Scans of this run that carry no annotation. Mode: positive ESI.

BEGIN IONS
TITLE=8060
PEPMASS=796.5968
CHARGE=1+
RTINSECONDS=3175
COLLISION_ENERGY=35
309.358 12
337.346 17
497.462 3
571.451 39
572.547 11
589.456 100
590.548 28
END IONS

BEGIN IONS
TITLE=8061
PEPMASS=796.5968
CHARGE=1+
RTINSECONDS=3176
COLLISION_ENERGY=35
309.250 8
310.360 5
337.374 10
338.374 11
571.665 15
572.514 39
589.557 35
590.500 100
END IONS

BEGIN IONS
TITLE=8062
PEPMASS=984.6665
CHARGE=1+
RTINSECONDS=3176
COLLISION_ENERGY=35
335.312 6
337.388 8
523.446 4
597.462 24
615.422 100
END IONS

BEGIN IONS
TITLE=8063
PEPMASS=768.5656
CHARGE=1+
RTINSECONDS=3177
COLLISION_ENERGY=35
291.208 3
309.182 4
337.383 8
543.483 15
571.392 22
589.498 100
686.933 3
687.627 4
705.434 5
722.216 4
723.212 4
733.297 6
END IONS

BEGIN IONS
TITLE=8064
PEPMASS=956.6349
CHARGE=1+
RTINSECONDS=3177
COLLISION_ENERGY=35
281.212 3
355.174 4
371.290 5
372.853 4
431.011 5
431.896 4
597.517 17
615.445 100
659.191 3
740.838 3
759.333 6
777.627 4
788.586 3
838.747 3
873.986 3
892.041 7
END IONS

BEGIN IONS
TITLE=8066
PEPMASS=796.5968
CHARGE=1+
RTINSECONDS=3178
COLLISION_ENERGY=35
309.283 10
335.265 3
337.370 16
497.425 3
571.481 40
572.476 11
589.461 100
590.453 22
END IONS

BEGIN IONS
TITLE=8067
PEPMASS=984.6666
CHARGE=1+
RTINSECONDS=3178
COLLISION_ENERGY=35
335.409 7
337.357 7
523.637 3
597.510 25
615.507 100
END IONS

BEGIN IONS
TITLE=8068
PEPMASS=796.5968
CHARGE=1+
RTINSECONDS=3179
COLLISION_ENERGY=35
309.374 7
310.312 4
337.399 12
338.307 9
498.398 4
571.611 14
572.478 40
589.573 28
590.542 100
END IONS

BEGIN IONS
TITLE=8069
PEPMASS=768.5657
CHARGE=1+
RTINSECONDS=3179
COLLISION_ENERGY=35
309.341 10
337.329 8
483.315 5
484.456 4
491.308 4
502.548 5
543.441 23
561.650 4
571.513 31
589.443 100
669.638 5
687.490 16
705.096 12
712.489 4
723.524 6
733.327 6
750.277 7
751.417 4
END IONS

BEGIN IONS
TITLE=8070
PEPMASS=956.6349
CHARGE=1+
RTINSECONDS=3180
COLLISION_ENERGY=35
358.323 4
371.021 3
428.944 8
429.980 8
430.941 3
496.823 3
521.144 7
557.569 4
594.923 4
597.450 19
615.557 100
673.551 5
677.665 7
723.711 3
759.353 5
879.635 4
910.403 5
937.123 3
END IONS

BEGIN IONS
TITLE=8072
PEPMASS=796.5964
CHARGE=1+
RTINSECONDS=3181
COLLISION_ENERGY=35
309.296 11
311.373 6
335.318 6
337.259 16
497.370 3
571.504 40
572.487 11
589.457 100
590.565 22
END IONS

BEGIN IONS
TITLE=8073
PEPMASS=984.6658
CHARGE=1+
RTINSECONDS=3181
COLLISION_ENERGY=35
335.290 8
337.314 8
505.445 3
523.520 3
597.451 23
615.458 100
END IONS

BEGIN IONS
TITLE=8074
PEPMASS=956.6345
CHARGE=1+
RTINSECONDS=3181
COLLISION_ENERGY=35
280.928 11
283.110 6
355.149 5
357.084 6
415.048 5
420.429 4
430.283 4
431.275 5
441.904 4
446.781 4
597.583 10
615.446 100
639.679 5
669.169 4
674.491 7
794.958 4
892.533 13
938.498 4
END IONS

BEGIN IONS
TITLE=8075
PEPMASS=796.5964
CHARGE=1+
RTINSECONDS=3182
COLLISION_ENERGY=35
309.294 6
311.298 3
312.311 3
335.317 4
336.377 5
338.412 9
497.577 4
498.471 3
571.402 13
572.537 42
589.493 27
590.487 100
END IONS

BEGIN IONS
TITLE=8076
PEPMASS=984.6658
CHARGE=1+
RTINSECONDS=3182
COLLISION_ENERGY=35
335.361 7
337.306 8
523.516 4
597.463 25
598.567 10
615.471 100
616.536 29
END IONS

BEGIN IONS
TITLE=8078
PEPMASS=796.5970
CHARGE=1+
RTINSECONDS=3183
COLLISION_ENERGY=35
309.273 9
311.370 7
335.364 10
337.338 16
497.507 4
571.467 43
572.593 12
589.468 100
590.596 24
END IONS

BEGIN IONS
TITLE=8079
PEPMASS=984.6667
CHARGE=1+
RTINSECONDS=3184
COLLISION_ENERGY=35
335.344 8
337.336 10
523.390 3
597.516 26
615.484 100
END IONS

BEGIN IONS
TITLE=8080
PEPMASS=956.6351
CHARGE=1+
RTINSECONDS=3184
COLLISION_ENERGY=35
342.991 8
354.983 6
356.237 6
373.091 8
428.892 5
431.108 6
432.099 9
448.118 5
504.957 5
505.686 6
597.582 10
615.474 100
653.760 6
675.599 11
759.354 14
777.175 7
874.423 7
940.858 4
END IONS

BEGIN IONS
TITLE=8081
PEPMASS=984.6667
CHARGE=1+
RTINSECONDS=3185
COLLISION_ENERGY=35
335.339 8
337.336 9
523.513 6
597.466 25
598.541 12
615.453 100
616.468 48
END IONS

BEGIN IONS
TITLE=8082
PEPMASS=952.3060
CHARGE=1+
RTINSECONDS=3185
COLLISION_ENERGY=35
281.092 13
325.132 13
341.191 25
355.139 66
370.927 24
415.033 8
428.986 100
444.923 15
503.115 6
518.799 16
667.667 6
669.177 6
671.907 6
761.457 7
808.271 4
877.728 5
888.190 25
905.448 4
END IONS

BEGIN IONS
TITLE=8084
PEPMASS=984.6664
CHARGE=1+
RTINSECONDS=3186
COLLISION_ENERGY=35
335.231 8
337.358 9
339.344 4
505.334 3
523.432 4
597.428 25
598.581 7
615.421 100
616.504 23
END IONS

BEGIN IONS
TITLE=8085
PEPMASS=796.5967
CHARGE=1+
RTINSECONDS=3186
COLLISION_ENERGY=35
309.380 7
311.348 7
335.340 11
337.367 11
497.534 3
571.481 46
589.462 100
END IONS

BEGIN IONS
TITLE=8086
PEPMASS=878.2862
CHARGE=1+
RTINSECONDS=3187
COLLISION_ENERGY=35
250.945 8
267.134 14
281.084 62
325.039 15
341.157 24
355.142 100
365.358 9
370.993 32
429.147 35
445.001 29
502.965 26
576.745 7
652.752 7
667.668 7
670.562 11
813.484 14
814.446 77
815.623 11
END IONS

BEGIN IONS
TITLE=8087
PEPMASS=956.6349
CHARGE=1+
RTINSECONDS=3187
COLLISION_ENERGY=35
325.202 6
343.227 5
359.170 6
429.065 5
430.069 7
430.959 17
446.334 5
447.023 4
504.852 5
597.552 17
615.585 100
617.008 5
675.483 8
699.416 6
856.551 5
892.207 13
893.067 11
910.673 7
END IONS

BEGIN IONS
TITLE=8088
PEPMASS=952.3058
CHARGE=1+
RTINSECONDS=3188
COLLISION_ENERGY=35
266.970 4
281.223 12
325.072 11
341.137 37
355.038 42
371.049 28
429.053 100
444.930 31
503.281 4
655.453 5
672.554 9
683.658 4
685.988 3
738.806 4
888.456 23
905.972 3
933.202 5
END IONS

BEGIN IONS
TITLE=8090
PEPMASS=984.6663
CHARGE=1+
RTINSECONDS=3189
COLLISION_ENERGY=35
335.245 8
337.332 10
339.314 5
523.411 5
541.520 3
597.494 24
598.621 5
615.442 100
616.523 27
643.466 6
END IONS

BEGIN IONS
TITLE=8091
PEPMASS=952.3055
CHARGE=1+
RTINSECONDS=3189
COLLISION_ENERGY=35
266.951 9
281.183 8
325.114 24
340.948 27
355.101 73
370.904 24
429.015 100
444.967 17
502.954 12
591.292 4
655.331 18
656.539 5
668.260 5
671.358 16
673.404 6
683.508 10
888.394 27
889.083 6
END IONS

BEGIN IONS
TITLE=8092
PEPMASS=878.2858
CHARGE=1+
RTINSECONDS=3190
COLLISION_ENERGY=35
267.063 34
281.057 53
325.029 11
341.023 15
355.082 100
365.298 18
370.986 37
428.865 25
444.953 28
502.917 31
518.901 11
576.345 8
669.625 13
670.644 21
779.721 9
796.659 12
814.500 45
815.409 11
END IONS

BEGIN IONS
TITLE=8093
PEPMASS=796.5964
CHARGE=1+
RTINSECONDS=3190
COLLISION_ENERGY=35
309.263 6
311.316 10
335.333 13
337.376 12
497.466 3
571.487 47
589.405 100
END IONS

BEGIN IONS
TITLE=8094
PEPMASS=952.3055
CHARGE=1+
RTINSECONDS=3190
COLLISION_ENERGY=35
266.962 10
281.146 26
299.026 10
325.211 37
341.122 67
342.077 8
355.166 71
356.177 8
371.023 38
428.979 100
429.920 45
444.682 21
445.336 14
446.115 8
519.297 7
828.977 8
888.164 39
889.123 31
END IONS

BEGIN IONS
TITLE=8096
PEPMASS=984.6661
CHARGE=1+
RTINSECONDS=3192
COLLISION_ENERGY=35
335.283 10
337.281 13
339.396 8
523.427 5
597.487 26
598.482 7
609.196 3
615.446 100
616.497 28
643.547 5
END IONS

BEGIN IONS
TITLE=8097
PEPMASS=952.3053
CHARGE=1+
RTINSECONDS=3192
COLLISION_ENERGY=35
267.176 7
281.058 12
325.145 19
326.964 4
341.066 24
355.161 48
370.984 14
428.933 100
445.016 20
502.872 6
602.574 4
655.403 5
666.339 6
672.899 6
699.230 5
755.531 4
888.452 22
933.417 5
END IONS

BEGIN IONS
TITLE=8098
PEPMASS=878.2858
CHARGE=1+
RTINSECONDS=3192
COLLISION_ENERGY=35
251.204 9
267.113 13
281.164 51
297.177 14
341.189 25
355.078 100
363.688 9
364.389 9
371.031 37
414.873 9
428.889 33
445.070 26
502.849 15
518.792 16
576.391 9
669.595 8
814.250 48
815.009 10
END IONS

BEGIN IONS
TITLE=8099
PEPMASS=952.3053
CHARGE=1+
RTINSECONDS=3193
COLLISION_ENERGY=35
281.094 26
325.156 19
340.967 31
342.042 17
355.021 38
356.069 17
370.992 24
428.964 100
430.015 43
444.678 39
503.304 11
519.933 11
650.861 13
669.154 8
853.062 9
888.111 18
888.974 23
889.644 11
END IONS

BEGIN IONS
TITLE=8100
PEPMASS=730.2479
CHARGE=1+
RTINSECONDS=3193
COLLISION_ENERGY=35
207.126 6
223.263 9
267.125 14
281.058 22
297.070 13
341.061 21
355.202 27
358.705 4
370.977 32
429.098 100
444.386 8
445.060 60
518.793 7
647.877 4
666.143 13
666.793 5
685.268 3
711.582 4
END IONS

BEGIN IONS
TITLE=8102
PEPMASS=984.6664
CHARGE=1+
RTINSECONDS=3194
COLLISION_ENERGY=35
335.307 7
337.313 13
338.890 4
505.351 3
523.450 5
597.514 28
598.526 8
615.484 100
616.499 28
643.371 11
773.272 4
END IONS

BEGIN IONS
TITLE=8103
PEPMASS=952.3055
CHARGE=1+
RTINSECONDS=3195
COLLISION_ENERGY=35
281.088 20
325.135 24
341.159 42
355.137 58
358.718 12
371.111 20
429.048 100
444.459 16
445.093 19
447.380 11
502.960 14
655.592 7
671.406 13
725.557 6
810.989 8
852.467 6
888.282 25
889.026 5
END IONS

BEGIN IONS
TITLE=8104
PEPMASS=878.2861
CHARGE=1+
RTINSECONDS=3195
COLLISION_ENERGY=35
251.072 8
267.203 20
281.115 48
296.945 10
327.049 9
341.146 16
355.117 100
363.322 20
364.200 8
365.377 9
370.975 18
428.895 24
444.848 37
502.955 10
518.897 9
670.417 13
671.614 7
814.407 52
END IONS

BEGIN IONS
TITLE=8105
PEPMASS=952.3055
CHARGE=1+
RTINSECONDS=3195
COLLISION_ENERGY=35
267.133 15
281.112 25
325.091 27
341.138 51
341.951 11
355.042 56
356.136 21
370.970 19
428.979 100
430.070 47
445.103 20
445.981 9
502.888 11
519.752 12
753.789 8
871.651 9
888.682 13
889.553 28
END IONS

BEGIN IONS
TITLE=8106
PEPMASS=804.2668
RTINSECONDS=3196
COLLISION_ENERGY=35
281.084 76
312.295 21
341.275 36
342.396 29
370.956 32
428.942 44
444.942 23
503.050 45
521.413 27
522.390 48
523.446 77
524.473 22
576.610 35
577.562 100
578.582 98
595.473 50
596.499 61
740.063 20
END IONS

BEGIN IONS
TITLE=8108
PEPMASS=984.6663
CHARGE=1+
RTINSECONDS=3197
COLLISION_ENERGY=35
335.260 9
337.320 20
339.337 9
523.433 6
597.475 27
598.504 7
609.161 5
615.481 100
616.512 25
643.461 12
773.312 4
END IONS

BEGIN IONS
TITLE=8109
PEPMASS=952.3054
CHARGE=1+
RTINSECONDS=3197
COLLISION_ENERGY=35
267.087 10
310.276 7
325.181 25
341.055 43
355.100 54
371.000 29
396.079 5
428.988 100
445.005 29
655.356 21
671.458 7
672.376 6
683.529 6
690.353 5
696.946 5
699.612 8
888.160 17
889.261 8
END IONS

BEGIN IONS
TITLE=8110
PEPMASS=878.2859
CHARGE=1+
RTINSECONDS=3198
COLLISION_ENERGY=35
267.086 18
281.132 22
324.999 12
341.141 15
355.045 100
363.313 9
371.035 32
415.205 6
428.932 21
444.882 37
503.055 15
668.187 6
669.500 12
670.572 20
813.312 7
814.582 65
815.468 6
859.901 11
END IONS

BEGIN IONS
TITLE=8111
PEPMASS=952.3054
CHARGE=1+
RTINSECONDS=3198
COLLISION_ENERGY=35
267.150 6
281.129 23
325.034 18
326.180 5
340.922 44
342.021 10
355.043 43
356.131 12
371.310 20
429.030 100
430.066 31
444.960 20
518.969 13
519.899 5
655.535 6
673.594 5
888.243 30
889.435 16
END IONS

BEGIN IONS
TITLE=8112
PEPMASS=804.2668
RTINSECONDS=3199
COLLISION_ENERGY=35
281.147 46
340.383 22
341.193 44
342.324 26
355.291 21
370.950 31
429.040 39
445.195 16
502.822 35
522.397 71
523.446 88
524.495 17
576.449 30
577.547 100
578.516 81
595.521 37
596.505 49
740.711 23
END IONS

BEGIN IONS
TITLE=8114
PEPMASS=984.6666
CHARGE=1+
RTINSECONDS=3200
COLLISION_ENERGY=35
337.298 20
338.310 4
461.271 4
467.304 3
523.458 6
597.524 24
598.484 7
609.154 4
615.499 100
616.512 21
625.524 3
643.583 9
773.325 4
END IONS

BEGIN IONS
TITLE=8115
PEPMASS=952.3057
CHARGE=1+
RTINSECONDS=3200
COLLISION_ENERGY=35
267.144 6
281.174 26
325.246 25
341.095 31
355.053 42
371.048 27
429.050 100
444.749 18
502.975 24
519.004 8
655.229 5
671.299 5
842.749 7
852.557 7
888.014 28
888.786 9
905.772 8
933.659 8
END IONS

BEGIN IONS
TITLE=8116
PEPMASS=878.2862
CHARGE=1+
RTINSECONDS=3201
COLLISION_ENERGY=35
265.129 5
267.155 13
281.083 38
341.051 16
355.090 100
361.161 6
364.711 14
371.006 19
429.021 19
444.909 21
502.829 15
610.115 6
652.315 5
669.528 8
670.611 21
671.720 8
814.299 26
814.989 11
END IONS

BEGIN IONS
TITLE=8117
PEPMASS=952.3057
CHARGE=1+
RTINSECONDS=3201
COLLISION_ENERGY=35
267.150 9
281.065 14
325.196 18
341.143 25
342.235 14
354.960 38
356.141 10
359.205 8
371.054 15
371.963 6
428.987 100
430.062 39
444.840 19
445.940 10
853.803 7
888.144 15
888.782 8
889.736 16
END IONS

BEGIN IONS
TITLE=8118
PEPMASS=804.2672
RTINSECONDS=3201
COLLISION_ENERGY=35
281.159 42
341.305 41
342.307 21
370.909 26
428.979 25
445.019 15
503.073 34
521.440 21
522.341 63
523.365 100
524.533 23
576.760 38
577.490 31
578.533 61
594.027 13
595.294 27
596.533 38
740.524 16
END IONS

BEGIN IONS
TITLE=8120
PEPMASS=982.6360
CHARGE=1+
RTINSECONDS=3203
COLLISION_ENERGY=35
335.368 7
337.269 27
338.359 5
339.414 12
467.327 4
523.493 7
597.546 26
598.602 8
609.174 4
615.474 100
616.526 24
625.343 3
643.385 15
773.339 4
END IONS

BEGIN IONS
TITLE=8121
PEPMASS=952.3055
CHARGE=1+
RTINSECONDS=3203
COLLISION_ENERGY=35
267.258 11
281.256 23
325.163 19
341.164 37
355.115 35
371.032 15
429.005 100
444.994 19
503.127 11
519.090 8
650.666 5
655.358 8
656.373 13
673.581 6
741.447 5
790.736 6
888.033 20
933.583 12
END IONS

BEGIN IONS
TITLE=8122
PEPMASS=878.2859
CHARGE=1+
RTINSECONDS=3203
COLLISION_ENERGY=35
250.955 6
267.196 30
281.120 37
341.100 20
355.149 100
362.380 6
363.395 9
365.317 11
371.003 25
414.930 6
428.933 24
445.142 22
502.819 20
518.782 8
592.901 9
670.048 10
813.819 7
814.457 33
END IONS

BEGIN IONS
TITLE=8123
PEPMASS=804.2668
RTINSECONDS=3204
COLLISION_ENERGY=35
281.135 33
341.327 18
342.321 9
355.167 8
429.078 14
444.944 12
502.821 30
521.407 27
522.347 69
523.391 100
524.323 27
576.639 13
577.545 31
578.538 37
595.557 18
596.588 25
623.721 8
740.383 13
END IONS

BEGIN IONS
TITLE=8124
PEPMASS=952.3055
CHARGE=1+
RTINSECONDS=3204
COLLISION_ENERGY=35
281.137 9
325.066 12
341.025 28
355.061 52
356.061 7
371.000 20
372.101 10
415.034 6
428.989 100
430.019 23
444.893 12
446.058 7
518.745 5
576.585 6
672.808 7
887.925 9
888.617 16
889.620 13
END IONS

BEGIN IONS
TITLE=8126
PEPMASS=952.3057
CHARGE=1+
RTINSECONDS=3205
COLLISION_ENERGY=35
267.048 4
281.093 9
324.989 10
341.070 25
354.989 50
371.056 18
429.055 100
430.067 11
445.031 13
502.967 9
608.914 7
673.234 5
869.311 12
870.869 6
887.403 5
888.444 21
889.360 8
934.534 5
END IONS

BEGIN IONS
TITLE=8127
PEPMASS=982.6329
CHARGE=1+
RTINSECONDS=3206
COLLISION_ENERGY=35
335.284 8
337.392 25
339.298 3
505.497 4
523.520 7
597.517 29
615.505 100
END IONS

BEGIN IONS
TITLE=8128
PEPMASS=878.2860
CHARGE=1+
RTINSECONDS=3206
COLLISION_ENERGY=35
267.087 19
281.123 29
297.031 9
325.116 11
341.082 26
355.167 100
363.347 9
364.381 14
365.310 9
371.020 42
429.152 26
444.841 38
502.882 16
576.644 8
670.586 13
813.743 23
814.436 39
859.680 7
END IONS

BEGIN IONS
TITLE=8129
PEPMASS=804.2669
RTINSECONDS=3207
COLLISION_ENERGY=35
281.117 26
341.338 17
342.423 8
370.966 18
428.914 20
444.963 9
502.895 26
521.328 25
522.413 74
523.350 100
524.441 32
576.513 14
577.491 24
578.527 31
595.295 9
596.504 28
623.770 11
740.318 11
END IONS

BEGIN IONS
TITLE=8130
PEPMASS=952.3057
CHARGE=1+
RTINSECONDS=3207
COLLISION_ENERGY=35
267.036 6
281.103 20
324.929 8
325.704 7
341.147 35
342.163 10
355.028 68
356.093 10
371.145 17
428.911 100
429.883 21
444.938 23
446.110 10
518.853 14
675.247 6
888.804 22
889.743 8
934.368 7
END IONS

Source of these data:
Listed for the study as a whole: Physcomitrium patens, blank sample
Instrument: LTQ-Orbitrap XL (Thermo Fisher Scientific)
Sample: tissue: gametophore; treatment: 34S treatment; organism: Physcomitrium patens; strain: Gransden
Study: Physcomitrella patens metabolite analysis using stable isotopes
